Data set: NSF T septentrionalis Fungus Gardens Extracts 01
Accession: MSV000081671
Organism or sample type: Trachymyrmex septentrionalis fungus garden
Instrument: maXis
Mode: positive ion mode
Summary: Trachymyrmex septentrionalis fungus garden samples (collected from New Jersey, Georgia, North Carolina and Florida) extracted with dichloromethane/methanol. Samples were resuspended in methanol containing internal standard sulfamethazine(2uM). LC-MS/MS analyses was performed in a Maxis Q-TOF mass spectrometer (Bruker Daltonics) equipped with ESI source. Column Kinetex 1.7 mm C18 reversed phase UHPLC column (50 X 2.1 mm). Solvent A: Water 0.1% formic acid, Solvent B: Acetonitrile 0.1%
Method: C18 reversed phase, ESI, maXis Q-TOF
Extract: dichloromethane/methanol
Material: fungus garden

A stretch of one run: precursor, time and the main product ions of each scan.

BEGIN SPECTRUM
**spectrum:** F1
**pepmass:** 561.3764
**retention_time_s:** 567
m/z (Th)|Rel. Int.
561.376|100.0
559.444|11.2
558.444|27.2
557.439|3.8
460.738|3.1
450.270|5.1
449.250|16.8
420.381|3.3
362.225|3.7
338.153|3.2
310.305|9.7
299.324|3.4
293.184|4.2
282.275|6.7
251.037|5.8
238.115|12.9
237.109|29.2
212.147|3.6
210.119|4.6
195.064|3.8
177.089|3.2
171.127|4.6
END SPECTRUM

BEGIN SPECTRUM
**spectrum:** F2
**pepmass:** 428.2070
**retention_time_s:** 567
m/z (Th)|Rel. Int.
428.205|58.4
426.296|8.2
411.360|13.5
374.139|11.8
372.281|6.5
372.145|48.8
331.294|6.6
325.055|6.8
317.082|11.1
316.208|6.8
316.082|100.0
313.279|7.0
271.202|7.7
261.024|9.0
260.018|38.4
247.166|6.8
229.202|9.1
199.142|6.2
192.139|12.4
191.141|33.0
185.133|6.1
182.009|6.4
END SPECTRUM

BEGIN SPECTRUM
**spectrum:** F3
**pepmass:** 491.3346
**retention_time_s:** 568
m/z (Th)|Rel. Int.
491.333|100.0
489.733|3.5
489.440|3.4
475.440|3.2
473.356|4.7
402.775|4.9
388.267|7.4
380.213|6.3
379.209|81.9
377.185|8.5
341.017|3.4
325.103|4.3
321.125|7.2
318.791|3.7
294.184|3.4
293.168|4.5
268.090|3.2
267.085|6.6
266.103|3.5
243.001|6.4
235.199|4.5
209.123|7.0
END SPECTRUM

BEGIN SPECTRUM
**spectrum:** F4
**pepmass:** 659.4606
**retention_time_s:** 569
m/z (Th)|Rel. Int.
659.461|100.0
601.454|3.6
600.439|13.2
599.442|39.2
578.453|5.3
577.458|10.5
548.338|10.5
547.327|11.7
487.311|5.9
466.333|6.9
465.329|12.7
463.278|4.5
445.276|3.7
417.268|4.6
363.262|3.8
353.204|10.3
335.223|3.3
334.168|3.5
334.129|5.3
333.136|3.0
269.145|8.3
223.144|6.0
END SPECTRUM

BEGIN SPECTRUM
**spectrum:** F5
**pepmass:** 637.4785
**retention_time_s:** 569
m/z (Th)|Rel. Int.
637.475|33.4
577.455|35.5
553.422|73.0
525.348|29.6
493.398|26.7
465.332|58.3
441.298|54.4
424.296|18.5
423.283|57.6
395.288|25.0
382.278|24.4
381.275|98.4
364.266|28.9
363.264|57.7
353.206|54.5
329.167|17.3
311.160|57.9
283.169|17.0
269.150|100.0
251.138|79.3
223.143|92.9
205.137|27.5
END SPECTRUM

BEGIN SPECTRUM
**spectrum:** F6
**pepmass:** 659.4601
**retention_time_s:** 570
m/z (Th)|Rel. Int.
659.459|100.0
657.460|4.1
656.442|2.9
601.444|3.9
600.446|11.0
599.441|24.6
578.456|7.6
577.459|8.5
548.338|3.6
547.335|20.6
465.334|13.4
463.299|3.4
443.322|4.1
417.273|6.1
381.276|3.1
357.248|2.7
353.209|5.3
335.210|3.7
334.125|3.6
333.145|3.1
269.148|7.2
223.140|2.4
END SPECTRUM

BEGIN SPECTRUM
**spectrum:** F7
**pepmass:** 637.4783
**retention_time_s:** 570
m/z (Th)|Rel. Int.
637.473|16.3
577.458|34.3
554.423|16.0
553.419|42.2
525.352|23.5
465.329|44.7
441.297|44.2
424.290|22.9
423.288|50.0
395.290|15.9
382.278|39.7
381.274|100.0
363.263|37.7
353.206|51.7
335.196|25.2
329.169|17.3
311.162|24.1
307.198|13.6
269.148|75.3
251.137|28.2
224.130|15.8
223.143|82.1
END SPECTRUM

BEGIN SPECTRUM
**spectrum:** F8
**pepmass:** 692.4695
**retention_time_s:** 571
m/z (Th)|Rel. Int.
692.470|100.0
634.445|5.5
633.455|30.5
632.451|84.4
631.418|5.2
611.466|22.8
610.470|34.2
597.486|7.7
575.504|8.0
551.505|19.0
550.484|13.9
549.487|61.4
523.474|8.3
520.322|7.7
498.346|9.7
448.221|5.7
425.374|6.9
390.263|5.3
323.153|5.2
284.146|10.2
225.220|14.8
211.059|5.5
END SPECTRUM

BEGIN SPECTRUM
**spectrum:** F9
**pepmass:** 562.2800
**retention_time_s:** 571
m/z (Th)|Rel. Int.
562.285|11.4
507.221|4.8
506.215|4.5
396.300|3.6
395.295|7.2
357.114|5.8
356.112|10.4
327.340|4.2
316.089|2.6
310.310|30.3
309.326|4.2
299.302|2.1
283.280|1.6
282.280|26.1
281.291|4.6
249.214|1.6
248.207|12.4
247.206|100.0
233.154|7.4
231.176|3.9
219.171|2.9
189.127|3.6
END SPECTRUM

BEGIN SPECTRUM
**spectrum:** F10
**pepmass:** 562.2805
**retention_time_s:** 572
m/z (Th)|Rel. Int.
562.283|11.2
507.218|2.1
506.215|3.1
396.293|2.8
395.291|6.8
357.122|2.0
356.114|12.6
339.227|3.8
327.338|6.1
311.315|2.5
310.311|38.5
309.327|6.4
299.306|3.3
283.282|2.5
282.279|37.3
281.290|6.3
251.044|1.9
250.212|2.4
248.210|16.3
247.205|100.0
233.150|4.6
189.127|2.0
END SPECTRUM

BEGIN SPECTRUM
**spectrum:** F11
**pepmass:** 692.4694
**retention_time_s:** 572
m/z (Th)|Rel. Int.
692.474|100.0
633.447|21.1
632.447|48.4
611.466|13.4
610.467|31.6
580.342|12.6
575.510|12.5
552.510|18.8
551.497|22.6
550.530|10.7
550.486|53.1
549.491|98.5
523.475|17.6
340.212|10.9
339.281|11.8
282.276|11.8
243.167|10.5
233.224|13.3
228.114|11.0
227.156|11.1
208.214|10.6
194.125|12.7
END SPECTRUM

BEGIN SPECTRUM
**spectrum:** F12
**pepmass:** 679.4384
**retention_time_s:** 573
m/z (Th)|Rel. Int.
679.439|100.0
677.501|5.5
677.419|45.4
676.472|13.3
675.447|7.6
619.422|14.8
567.318|9.1
565.299|10.4
538.496|12.0
537.486|32.8
505.276|7.2
465.345|7.2
257.102|19.1
255.083|5.5
241.097|5.7
240.095|15.9
239.092|58.7
237.074|17.7
225.225|5.3
221.084|15.6
219.063|6.3
193.085|9.5
END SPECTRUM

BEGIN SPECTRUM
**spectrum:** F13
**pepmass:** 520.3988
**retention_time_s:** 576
m/z (Th)|Rel. Int.
520.398|40.9
409.270|3.3
408.273|24.7
362.265|2.1
297.152|4.2
296.148|25.1
279.143|5.3
278.141|25.9
268.012|1.9
252.144|3.1
251.147|12.4
250.144|100.0
237.118|3.2
232.135|11.7
222.231|2.0
219.103|3.0
209.117|6.4
208.132|10.9
191.109|17.1
190.122|11.4
188.106|1.8
187.147|2.0
END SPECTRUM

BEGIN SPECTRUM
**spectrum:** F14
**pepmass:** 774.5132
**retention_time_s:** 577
m/z (Th)|Rel. Int.
774.513|100.0
772.650|1.8
772.497|11.1
719.510|2.3
715.487|2.8
714.493|16.0
713.498|2.3
696.493|1.7
693.986|3.4
662.401|3.5
658.433|1.7
602.373|3.0
482.309|1.7
412.299|1.8
411.198|1.8
408.249|1.6
352.183|3.1
334.165|13.9
332.145|2.1
306.171|2.6
295.111|2.4
184.072|2.4
END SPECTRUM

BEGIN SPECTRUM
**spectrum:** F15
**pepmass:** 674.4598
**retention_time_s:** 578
m/z (Th)|Rel. Int.
674.459|100.0
614.439|11.2
611.472|17.3
575.500|8.6
537.492|7.9
477.314|28.1
421.254|43.5
392.284|17.5
391.282|49.2
361.235|11.8
335.222|43.3
326.156|9.8
321.196|9.7
314.148|11.6
295.143|12.0
294.136|83.2
293.174|15.3
284.171|8.6
253.106|10.4
230.118|9.7
202.120|10.2
177.132|7.9
END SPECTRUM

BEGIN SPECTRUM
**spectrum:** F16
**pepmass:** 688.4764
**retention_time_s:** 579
m/z (Th)|Rel. Int.
688.477|100.0
686.460|11.9
685.432|3.0
632.453|2.2
628.455|6.0
610.478|2.8
579.315|3.7
577.349|4.4
576.353|16.6
574.332|3.9
550.490|3.9
549.535|2.7
549.485|14.0
520.397|3.2
498.345|3.3
465.230|2.8
464.217|2.4
446.212|2.7
407.290|2.5
339.223|2.4
308.151|3.6
251.093|3.3
END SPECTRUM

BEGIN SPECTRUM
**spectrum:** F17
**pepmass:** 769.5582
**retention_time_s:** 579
m/z (Th)|Rel. Int.
767.509|20.8
714.487|10.9
712.475|20.7
408.237|48.7
390.228|10.3
362.232|17.1
354.186|8.2
352.175|56.8
350.161|8.1
335.167|37.2
334.167|100.0
333.210|7.0
333.152|13.7
332.148|13.3
316.154|25.2
314.134|6.6
306.169|10.1
295.115|7.5
288.158|35.8
260.158|8.3
215.140|6.8
184.073|6.9
END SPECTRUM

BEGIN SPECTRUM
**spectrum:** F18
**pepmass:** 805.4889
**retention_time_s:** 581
m/z (Th)|Rel. Int.
803.540|7.0
802.546|4.1
748.517|5.1
732.423|7.4
731.422|16.9
675.354|27.0
620.291|8.3
619.290|15.9
564.235|11.8
563.228|21.3
528.307|28.9
527.300|74.7
472.242|36.5
471.240|68.5
417.193|7.3
416.176|16.7
415.175|100.0
389.223|4.3
370.170|4.7
311.117|9.0
205.120|5.9
179.076|4.3
END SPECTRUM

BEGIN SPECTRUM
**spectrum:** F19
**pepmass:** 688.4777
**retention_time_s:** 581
m/z (Th)|Rel. Int.
688.476|100.0
686.459|17.7
632.448|1.8
630.463|3.4
629.458|11.1
628.454|26.2
577.354|3.2
576.347|4.6
574.341|2.2
572.396|5.6
549.495|2.2
516.332|4.2
462.209|2.1
325.162|2.6
310.150|1.7
309.150|2.5
308.149|12.5
290.139|3.3
253.110|3.0
252.094|2.7
251.092|17.2
244.129|1.7
END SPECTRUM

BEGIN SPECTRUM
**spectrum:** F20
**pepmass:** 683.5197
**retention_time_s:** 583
m/z (Th)|Rel. Int.
628.456|3.3
626.440|4.6
574.328|3.9
364.207|4.1
362.195|3.7
340.210|4.5
326.160|5.8
309.152|21.9
308.149|100.0
306.134|4.3
291.139|4.3
290.138|18.3
288.120|9.1
280.153|12.9
272.133|4.5
263.145|5.6
262.143|24.7
251.092|20.9
244.133|19.0
234.152|5.5
218.156|3.7
216.138|7.5
END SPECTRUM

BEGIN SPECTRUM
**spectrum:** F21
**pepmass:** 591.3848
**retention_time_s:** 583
m/z (Th)|Rel. Int.
591.386|64.1
589.561|13.5
588.606|7.5
588.548|11.6
588.419|7.9
533.382|9.0
532.373|43.4
531.364|100.0
480.274|11.3
479.254|34.7
419.239|31.1
375.248|9.4
370.190|10.5
335.218|7.8
310.313|12.6
307.120|15.1
303.154|7.5
248.128|7.6
213.101|8.0
211.058|22.8
194.047|7.8
193.048|10.0
END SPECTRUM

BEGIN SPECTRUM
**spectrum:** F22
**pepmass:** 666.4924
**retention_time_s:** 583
m/z (Th)|Rel. Int.
610.467|13.3
524.471|8.2
498.359|11.7
382.225|8.2
309.155|26.7
308.148|100.0
294.135|22.9
291.139|12.1
290.137|37.9
288.122|13.7
280.153|17.7
262.142|35.4
251.092|30.6
250.141|15.9
248.131|12.8
244.131|34.2
235.152|8.5
234.149|13.9
222.147|7.7
217.122|7.9
216.137|12.5
200.141|7.8
END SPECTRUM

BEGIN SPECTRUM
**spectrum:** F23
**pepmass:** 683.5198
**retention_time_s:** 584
m/z (Th)|Rel. Int.
626.440|4.0
519.370|7.8
382.225|3.6
364.209|5.3
326.157|4.6
310.157|2.7
309.155|15.6
308.148|100.0
306.134|5.9
291.144|3.7
290.139|27.8
288.121|8.7
280.156|11.1
272.127|5.7
263.148|3.6
262.143|22.4
251.093|6.5
244.135|12.7
235.155|3.1
234.151|6.3
217.122|2.8
216.136|7.1
END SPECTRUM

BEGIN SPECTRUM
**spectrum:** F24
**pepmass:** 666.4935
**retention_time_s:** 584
m/z (Th)|Rel. Int.
480.325|6.7
382.220|7.0
326.158|12.0
310.150|6.7
309.160|17.3
308.148|100.0
306.138|8.4
294.131|10.4
291.141|11.7
290.136|30.1
288.120|7.5
280.150|16.1
272.128|13.3
262.144|39.2
251.093|12.8
250.149|6.6
246.115|6.2
244.135|24.8
234.149|17.7
232.134|11.3
218.148|8.2
216.141|13.8
END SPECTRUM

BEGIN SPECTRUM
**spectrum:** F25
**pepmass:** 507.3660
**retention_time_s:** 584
m/z (Th)|Rel. Int.
507.365|100.0
505.348|28.5
505.255|10.5
489.294|15.4
471.443|12.7
447.345|19.7
417.193|11.3
396.993|10.5
395.259|14.2
393.386|12.3
393.234|10.3
381.320|19.3
377.178|12.5
339.036|16.4
331.030|17.0
318.790|28.3
281.109|10.5
281.037|11.7
276.781|12.5
273.041|19.3
256.036|15.4
221.122|17.3
END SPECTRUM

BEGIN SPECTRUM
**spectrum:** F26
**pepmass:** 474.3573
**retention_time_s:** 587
m/z (Th)|Rel. Int.
471.335|5.0
402.386|4.7
385.186|3.7
363.235|9.1
362.233|100.0
318.227|2.8
317.224|7.0
316.266|5.9
316.227|17.2
298.223|4.3
289.237|23.5
288.234|59.3
270.222|8.2
251.115|5.0
250.111|14.9
223.115|4.1
222.111|7.9
220.027|3.2
218.120|6.9
207.124|5.4
206.121|8.1
186.983|5.8
END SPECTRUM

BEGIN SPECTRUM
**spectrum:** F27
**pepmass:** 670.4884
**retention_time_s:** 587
m/z (Th)|Rel. Int.
620.484|12.4
611.471|41.6
610.464|100.0
498.347|49.8
425.278|13.0
396.266|38.4
391.132|12.9
386.216|19.4
340.210|25.1
308.151|24.3
302.163|23.8
294.205|31.7
290.145|12.3
284.147|50.4
280.155|18.5
256.150|17.2
244.133|12.9
239.239|12.3
238.145|27.3
229.090|20.6
228.088|24.2
211.061|29.0
END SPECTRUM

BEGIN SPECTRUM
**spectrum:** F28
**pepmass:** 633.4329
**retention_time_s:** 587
m/z (Th)|Rel. Int.
633.431|100.0
631.674|8.1
630.513|10.4
590.443|8.7
523.320|39.7
521.311|80.6
505.304|15.5
502.324|13.1
471.224|9.4
432.455|7.7
390.186|11.9
389.418|10.5
242.069|11.1
241.069|48.6
240.062|8.8
236.135|14.8
224.066|22.3
223.061|34.6
197.081|13.6
196.065|15.2
179.064|8.5
176.879|10.1
END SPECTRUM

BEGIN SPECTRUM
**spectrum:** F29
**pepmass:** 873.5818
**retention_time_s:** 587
m/z (Th)|Rel. Int.
873.581|100.0
871.578|14.3
815.576|9.6
814.561|20.8
813.556|34.3
793.565|7.0
792.571|12.0
791.572|12.5
619.414|5.8
594.283|6.0
577.513|6.2
576.501|5.1
575.493|4.5
533.253|6.2
508.312|4.6
507.305|4.4
443.223|9.2
434.204|5.1
429.368|4.5
407.234|7.3
321.187|4.7
311.177|4.5
END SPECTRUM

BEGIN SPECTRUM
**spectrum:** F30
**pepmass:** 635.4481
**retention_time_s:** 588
m/z (Th)|Rel. Int.
635.451|100.0
633.440|25.8
632.439|3.1
525.328|4.2
524.322|9.6
523.326|14.5
521.310|4.4
506.319|5.9
505.309|6.4
465.367|5.8
462.335|3.0
411.196|4.9
410.186|3.2
407.273|3.7
399.292|3.3
381.271|2.9
365.057|3.8
340.351|2.9
262.112|2.8
261.090|3.5
223.172|3.5
190.903|3.0
END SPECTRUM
